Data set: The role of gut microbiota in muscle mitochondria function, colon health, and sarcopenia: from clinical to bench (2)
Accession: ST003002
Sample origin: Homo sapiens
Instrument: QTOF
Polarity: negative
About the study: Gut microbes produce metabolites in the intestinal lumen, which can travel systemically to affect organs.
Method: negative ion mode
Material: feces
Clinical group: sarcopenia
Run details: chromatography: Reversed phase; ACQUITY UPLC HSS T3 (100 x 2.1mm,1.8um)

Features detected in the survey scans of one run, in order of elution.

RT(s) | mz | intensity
251 | 235.101 | 6.9e2
251 | 343.166 | 5.8e2
252 | 341.118 | 6.2e2
252 | 264.124 | 5.1e2
252 | 143.071 | 2.7e2
252 | 310.129 | 1.3e3
252 | 359.149 | 8.0e2
252 | 281.082 | 5.3e2
252 | 486.104 | 4.8e2
252 | 261.134 | 4.1e2
253 | 523.326 | 1.2e3
253 | 526.300 | 1.1e3
253 | 499.281 | 8.5e2
253 | 305.151 | 4.1e2
253 | 243.124 | 2.6e2
253 | 184.883 | 2.4e2
253 | 337.120 | 1.4e3
253 | 463.981 | 7.8e2
253 | 399.146 | 5.1e2
253 | 426.007 | 5.0e2
253 | 245.139 | 4.0e2
253 | 213.113 | 3.9e2
253 | 201.889 | 3.3e2
254 | 364.139 | 1.3e3
254 | 335.105 | 1.2e3
254 | 361.165 | 1.1e3
254 | 461.980 | 9.6e2
254 | 362.124 | 6.7e2
254 | 271.134 | 5.3e2
254 | 459.969 | 5.1e2
254 | 392.098 | 4.8e2
254 | 339.117 | 4.4e2
254 | 170.884 | 4.1e2
254 | 243.897 | 3.6e2
254 | 165.912 | 3.1e2
254 | 329.102 | 5.7e2
255 | 387.108 | 4.8e2
255 | 217.850 | 4.4e2
255 | 197.903 | 4.2e2
255 | 1036.993 | 2.8e2
